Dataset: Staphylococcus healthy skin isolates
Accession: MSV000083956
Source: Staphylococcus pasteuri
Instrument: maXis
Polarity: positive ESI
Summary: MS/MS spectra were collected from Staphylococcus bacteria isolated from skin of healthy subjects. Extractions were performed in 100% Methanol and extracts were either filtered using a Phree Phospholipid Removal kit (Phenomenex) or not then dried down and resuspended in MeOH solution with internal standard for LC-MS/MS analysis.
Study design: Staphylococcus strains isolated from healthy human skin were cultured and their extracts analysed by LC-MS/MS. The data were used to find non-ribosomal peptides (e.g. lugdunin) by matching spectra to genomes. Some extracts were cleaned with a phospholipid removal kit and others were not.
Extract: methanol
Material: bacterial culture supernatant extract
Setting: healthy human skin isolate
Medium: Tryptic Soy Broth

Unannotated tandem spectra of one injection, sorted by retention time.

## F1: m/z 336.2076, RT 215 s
over 25%	120.080 132.102 169.129 171.147 195.107
5 to 25%	86.095 94.067 167.091 167.116 197.121 198.135 199.149 217.129 235.107 235.182 245.121 296.178 296.207

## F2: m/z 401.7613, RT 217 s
over 25%	116.067 229.154 249.096 251.147 364.235
5 to 25%	106.047 166.060 199.150 205.113 209.055 217.130 245.105 251.121 257.088 282.153 287.175 298.187 334.187

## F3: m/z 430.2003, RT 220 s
over 25%	116.069 148.060 229.156 263.133 298.177 299.098
5 to 25%	186.134 197.121 213.149 269.102 271.115 296.101 300.108 327.165 341.121 341.182 397.247 402.234

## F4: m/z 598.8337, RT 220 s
over 25%	229.152 245.113 271.160 344.178 345.183 583.316
5 to 25%	118.085 199.109 199.143 217.130 227.100 229.122 243.173 270.181 342.177 360.188 455.266 584.323

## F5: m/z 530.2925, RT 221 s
over 25%	116.069 215.138 229.152 530.298
5 to 25%	110.076 187.103 217.132 223.107 223.160 227.122 230.153 245.120 255.108 263.134 300.173 301.159 313.146 344.183

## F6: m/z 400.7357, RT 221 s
over 25%	116.069 229.152 362.180
5 to 25%	89.055 110.068 169.135 175.108 182.132 217.136 223.150 225.123 231.169 245.118 251.153 288.177 334.186 363.182 399.194

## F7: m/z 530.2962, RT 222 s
over 25%	116.068 215.138 229.152 244.132 530.294
5 to 25%	120.083 127.084 169.122 183.146 185.164 188.071 213.157 230.155 245.183 308.167 328.219 422.229 528.312

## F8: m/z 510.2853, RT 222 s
over 25%	116.072 229.151 245.114 282.113 282.144 395.229 396.233 510.289
5 to 25%	136.074 171.146 183.144 213.120 230.156 244.129 254.150 281.140 283.138 284.110

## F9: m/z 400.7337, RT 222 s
over 25%	116.072 211.136
5 to 25%	104.058 110.027 154.151 166.060 176.108 183.149 187.088 206.104 209.127 215.129 217.129 229.154 245.189 354.167 385.102 398.153

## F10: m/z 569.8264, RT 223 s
over 25%	229.150 245.111 358.197
5 to 25%	132.102 171.145 185.161 199.106 199.144 213.158 227.103 230.111 244.127 246.116 312.226 342.176 455.262 472.289 486.249

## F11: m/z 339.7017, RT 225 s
over 25%	116.069 212.118
5 to 25%	86.091 117.073 183.149 185.106 195.088 213.126 223.087 281.183 325.201
up to 5%	125.064 232.105 257.134 280.174 296.122 308.171 326.210

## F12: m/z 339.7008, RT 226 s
over 25%	116.069 185.104 212.116
5 to 25%	120.038 165.134 184.089 186.105 206.151 213.106 230.058 235.099 251.044 252.053 268.109 278.221 325.126 325.199 326.217

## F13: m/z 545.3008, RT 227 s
over 25%	173.126 201.121 229.153 286.176 300.192 383.223 463.260
5 to 25%	116.070 183.142 215.136 230.159 245.125 255.167 263.138 326.208 383.181 384.232 435.260

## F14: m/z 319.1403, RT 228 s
over 25%	231.120 277.127 319.139
5 to 25%	163.061 232.130 278.131
up to 5%	96.075 132.096 164.074 175.056 186.095 188.114 191.155 205.137 249.127 259.107 278.107 301.119

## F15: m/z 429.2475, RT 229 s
over 25%	227.148 298.179 316.158 429.243
5 to 25%	116.058 116.070 185.088 210.128 215.133 227.103 268.148 295.045 299.155 299.181 312.183 315.226 317.169 339.231

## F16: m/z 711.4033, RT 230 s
over 25%	229.154 344.179
5 to 25%	101.072 160.073 183.144 199.107 217.130 227.104 229.124 230.114 244.120 245.114 298.178 342.175 345.190 360.195 472.231 496.313

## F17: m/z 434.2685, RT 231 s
over 25%	86.098 116.068 120.079 132.101 169.130 197.126 296.190 297.198 395.266
5 to 25%	221.132 229.152 230.110 230.161 279.169 295.181 342.181 393.257 396.268

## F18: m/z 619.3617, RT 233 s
over 25%	118.083 185.163 211.149 213.155 215.140 227.100 229.150 244.128 245.120 312.230 326.211 342.176 344.176 345.185
5 to 25%	229.113 247.126 313.233 344.136

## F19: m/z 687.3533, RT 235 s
over 25%	229.152 244.124 341.180 687.355
5 to 25%	172.114 195.112 211.145 230.116 245.115 263.139 319.181 326.206 342.133 342.175 344.181 347.174 360.174 685.331

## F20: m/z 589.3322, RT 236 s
over 25%	184.073 229.152 236.126 245.114 326.207 347.132
5 to 25%	133.060 215.111 219.114 230.118 230.157 249.156 264.132 308.193 319.143 325.152 327.192 360.163

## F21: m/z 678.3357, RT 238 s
over 25%	183.146 211.143 240.047 258.062 325.136 326.205 353.134 678.333
5 to 25%	213.079 229.156 230.113 259.056 272.167 307.128 326.136 563.275 564.250 564.281

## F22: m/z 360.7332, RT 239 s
over 25%	227.107 244.128 253.226 281.222
5 to 25%	130.041 140.140 148.079 172.047 229.079 229.154 233.135 245.124 250.086 267.112 281.194 282.227 310.183 344.172

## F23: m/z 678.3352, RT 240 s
over 25%	169.167 173.127 183.147 201.117 211.146 214.086 227.102 229.153 230.161 245.119 246.115 261.159 271.144 325.145 326.196 353.140 453.197 678.334

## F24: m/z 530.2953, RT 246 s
over 25%	155.079 229.156 230.157
5 to 25%	116.064 121.087 179.036 211.143 229.099 252.047 255.113 271.141 273.139 281.200 301.119 358.222 392.195 439.310 527.364

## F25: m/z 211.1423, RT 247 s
over 25%	211.141
5 to 25%	149.059 169.071 183.148

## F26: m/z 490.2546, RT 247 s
over 25%	229.153
5 to 25%	116.068 123.068 194.101 215.139 223.154 230.162 237.097 238.142 243.147 264.136 296.118 326.205 360.169 407.049 459.245 460.211 473.281

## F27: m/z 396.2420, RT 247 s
over 25%	212.118 229.152 325.208 353.191
5 to 25%	110.068 183.077 185.106 196.090 211.146 215.059 223.083 231.085 235.102 269.130 280.171 285.193 304.127 325.145

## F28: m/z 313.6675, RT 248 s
over 25%	116.072 273.134 301.130
5 to 25%	117.068 160.050 178.059 183.150 200.164 206.055 217.073 255.125 274.139
up to 5%	107.088 179.073 241.086 245.133 268.104 302.107

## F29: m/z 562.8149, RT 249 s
over 25%	171.148 199.143 229.151 342.176 344.178 455.266
5 to 25%	180.120 195.106 199.106 245.124 299.144 332.194 343.169 345.194 408.170 413.233 540.287 561.310

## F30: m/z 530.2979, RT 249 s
over 25%	229.154 530.295
5 to 25%	118.086 166.076 169.068 215.138 230.156 234.106 236.084 255.104 270.187 284.135 318.136 355.222 376.224 400.206 412.227 443.222
